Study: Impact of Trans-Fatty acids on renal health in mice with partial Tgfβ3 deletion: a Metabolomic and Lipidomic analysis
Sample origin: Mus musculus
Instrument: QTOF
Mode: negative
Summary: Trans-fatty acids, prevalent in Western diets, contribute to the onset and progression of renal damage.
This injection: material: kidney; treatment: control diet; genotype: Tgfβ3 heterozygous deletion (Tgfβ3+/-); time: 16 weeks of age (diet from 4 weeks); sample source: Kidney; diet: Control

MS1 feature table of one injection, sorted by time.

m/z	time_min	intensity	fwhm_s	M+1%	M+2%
1186.149	1.41	1.3e3	6	40	-
733.361	1.41	1.3e3	6	-	-
350.127	1.42	1.1e3	7	-	-
229.011	1.47	1.2e3	104	-	-
580.964	1.47	1.2e3	18	-	-
119.010	1.51	1.0e3	22	-	-
279.233	1.52	1.2e3	5	-	-
758.204	1.54	2.1e3	4	-	-
253.920	1.54	1.4e3	33	-	-
221.974	1.54	1.1e3	31	-	-
802.265	1.57	3.3e3	7	55	23
293.212	1.57	1.7e3	7	-	-
235.925	1.57	1.6e3	7	-	-
333.144	1.57	1.3e3	11	-	-
792.236	1.57	1.1e3	5	-	-
323.169	1.59	1.2e3	20	-	-
377.163	1.59	9.9e2	6	-	-
740.143	1.62	1.0e3	8	-	-
279.164	1.64	2.3e3	8	-	-
701.255	1.64	2.3e3	7	44	-
485.140	1.64	1.6e3	19	-	-
677.251	1.64	1.4e3	7	-	-
715.269	1.64	1.4e3	7	42	-
744.224	1.66	2.4e3	7	45	-
738.147	1.66	1.4e3	8	-	-
262.859	1.66	1.2e3	44	-	-
275.168	1.67	9.4e2	6	-	-
277.185	1.69	3.1e3	7	-	-
255.233	1.69	2.1e3	8	-	-
492.354	1.69	1.2e3	5	-	-
645.307	1.71	1.7e3	6	50	-
630.961	1.71	1.0e3	17	-	-
207.978	1.71	9.5e2	14	-	-
248.081	1.72	1.9e3	61	39	-
485.279	1.74	3.1e3	7	28	-
403.049	1.74	2.2e3	278	-	-
319.228	1.76	2.8e3	11	24	-
183.011	1.76	2.6e3	11	-	-
379.156	1.76	1.9e3	8	-	-
529.305	1.76	1.8e3	7	-	-
197.028	1.76	1.4e3	16	-	-
573.333	1.77	1.1e3	4	-	-
694.957	1.77	1.0e3	13	-	-
457.102	1.77	9.7e2	4	-	-
184.002	1.77	9.4e2	29	-	-
330.031	1.79	2.3e3	180	-	-
343.228	1.79	1.8e3	18	28	-
879.432	1.79	1.0e3	7	69	-
176.949	1.79	9.9e2	16	-	-
236.950	1.86	9.6e2	85	-	-
281.249	1.89	9.6e2	11	-	-
256.012	1.91	1.6e3	150	-	-
154.975	1.92	3.0e3	213	-	-
256.934	1.94	1.0e3	17	-	-
421.227	1.96	2.0e3	7	-	-
702.170	1.96	1.6e3	6	51	36
712.197	1.97	3.4e3	7	47	-
331.028	1.97	1.6e3	176	-	-
291.200	1.99	2.2e3	8	-	-
555.273	2.01	2.9e3	9	29	-
303.030	2.01	1.3e3	118	-	-
299.024	2.01	1.1e3	62	-	-
531.273	2.02	1.6e3	9	-	-
386.238	2.02	1.1e3	5	-	-
759.390	2.04	2.4e3	6	57	28
744.952	2.04	1.2e3	21	-	-
292.980	2.04	1.0e3	25	-	-
450.263	2.06	2.6e3	7	38	-
603.252	2.06	1.5e3	11	47	50
869.427	2.07	3.3e3	7	65	19
393.172	2.07	2.7e3	7	23	-
471.115	2.09	1.1e3	7	-	-
806.239	2.09	1.1e3	7	-	-
119.010	2.11	1.1e3	24	-	-
538.315	2.16	1.7e3	11	37	-
502.285	2.17	2.7e3	6	-	-
279.233	2.17	1.9e3	18	-	-
680.317	2.17	1.4e3	10	44	-
299.260	2.19	2.0e3	8	-	-
256.934	2.19	1.0e3	16	-	-
632.318	2.21	1.5e3	9	32	-
656.319	2.21	1.2e3	20	-	-
616.299	2.21	9.8e2	7	-	-
362.238	2.22	1.5e3	8	-	-
733.254	2.22	1.0e3	8	-	-
640.300	2.22	9.9e2	15	-	-
172.866	2.22	9.9e2	62	-	-
180.918	2.24	1.3e3	63	-	-
355.987	2.26	1.8e3	228	-	-
641.348	2.27	2.3e3	7	51	-
386.983	2.27	1.1e3	43	-	-
624.203	2.29	1.8e3	8	33	-
235.926	2.29	1.6e3	17	-	-
294.189	2.29	1.3e3	20	-	-
592.265	2.31	2.2e3	8	39	-
669.200	2.31	1.3e3	6	34	-
225.919	2.31	9.9e2	7	-	-
971.458	2.32	1.8e3	8	-	-
600.203	2.34	1.8e3	8	37	-
568.268	2.36	3.2e3	20	36	-
645.201	2.36	1.3e3	8	-	-
305.217	2.37	1.5e3	9	-	-
940.311	2.39	1.7e3	7	49	-
712.404	2.42	1.3e3	17	60	-
680.379	2.44	1.1e3	16	-	-
469.285	2.47	2.2e3	7	-	-
509.289	2.49	3.1e3	9	34	-
407.188	2.49	1.7e3	7	-	-
513.311	2.49	1.2e3	7	-	-
861.422	2.51	1.4e3	7	67	-
211.021	2.52	1.7e3	210	-	-
971.459	2.54	2.5e3	8	64	24
119.010	2.54	1.4e3	21	-	-
100.953	2.56	1.2e3	20	-	-
568.325	2.57	2.0e3	7	-	-
131.897	2.57	1.0e3	433	-	-
520.266	2.61	2.6e3	8	28	-
582.341	2.61	2.5e3	8	27	-
552.203	2.61	2.0e3	9	-	-
417.212	2.61	1.6e3	22	37	-
597.200	2.61	1.3e3	7	-	-
518.250	2.61	1.1e3	15	-	-
720.409	2.61	1.1e3	23	-	-
526.295	2.62	2.5e3	11	43	-
624.352	2.62	1.9e3	11	41	25
614.345	2.66	2.9e3	8	34	-
670.394	2.66	2.2e3	12	42	-
638.367	2.66	1.7e3	11	39	-
152.994	2.66	1.2e3	37	-	-
851.415	2.67	1.0e3	7	60	-
1007.436	2.67	9.3e2	12	66	-
409.237	2.69	2.9e3	14	-	-
685.253	2.69	2.4e3	13	55	-
90.998	2.71	3.2e3	462	-	-
640.256	2.71	1.9e3	12	41	-
670.288	2.71	1.0e3	13	-	-
661.318	2.72	2.3e3	7	51	-
592.304	2.72	2.0e3	11	41	-
671.275	2.72	1.3e3	12	-	-
685.375	2.76	2.1e3	6	42	-
353.205	2.76	2.0e3	44	-	-
221.970	2.76	1.2e3	24	-	-
349.128	2.76	9.9e2	155	-	-
311.963	2.77	1.1e3	82	-	-
323.128	2.79	9.5e2	217	-	-
460.284	2.82	3.4e3	8	35	-
526.294	2.82	3.3e3	7	27	-
119.010	2.84	1.1e3	11	-	-
447.276	2.86	1.8e3	5	-	-
517.238	2.86	9.4e2	13	-	-
546.192	2.87	2.5e3	15	34	-
391.225	2.87	1.9e3	11	-	-
594.341	2.89	2.0e3	9	34	-
469.239	2.89	1.6e3	7	-	-
666.363	2.89	1.4e3	12	-	-
255.944	2.89	1.0e3	35	-	-
488.163	2.89	1.0e3	7	-	-
528.309	2.91	1.6e3	9	-	-
221.975	2.91	1.1e3	10	-	-
608.355	2.92	2.9e3	9	36	-
522.192	2.92	2.4e3	7	41	-
652.381	2.92	9.8e2	13	-	-
851.417	2.94	2.0e3	8	54	-
664.384	2.94	1.1e3	18	-	-
281.249	2.96	3.2e3	8	20	-
623.217	2.96	1.3e3	8	-	-
616.362	2.96	9.7e2	10	-	-
546.282	2.97	2.9e3	8	29	-
578.218	2.97	1.9e3	9	-	-
271.228	2.99	1.9e3	19	-	-
281.967	2.99	1.2e3	186	-	-
522.284	3.01	3.0e3	19	35	-
941.483	3.01	2.3e3	7	60	-
666.396	3.01	2.0e3	18	-	-
578.084	3.01	1.1e3	114	-	-
698.424	3.02	1.8e3	15	50	-
639.397	3.04	1.2e3	8	42	-
552.330	3.06	1.1e3	10	-	-
423.253	3.07	2.6e3	17	-	-
897.457	3.07	2.2e3	9	64	-
506.325	3.07	1.8e3	14	-	-
894.306	3.07	1.3e3	9	59	-
493.239	3.07	9.4e2	6	-	-
327.034	3.11	1.2e3	205	-	-
285.928	3.11	9.9e2	45	-	-
230.956	3.12	1.3e3	202	-	-
528.309	3.14	1.7e3	9	43	-
466.296	3.14	1.5e3	10	-	-
420.842	3.14	1.1e3	7	-	-
365.236	3.19	2.0e3	9	-	-
706.428	3.19	1.0e3	13	-	-
477.067	3.21	1.6e3	134	-	-
510.284	3.21	1.2e3	15	-	-
610.372	3.22	2.0e3	12	41	-
100.953	3.22	1.6e3	55	-	-
438.298	3.24	1.5e3	9	-	-
221.975	3.24	1.0e3	25	-	-
729.383	3.26	1.8e3	9	41	-
152.900	3.26	1.1e3	8	-	-
257.007	3.26	9.4e2	24	-	-
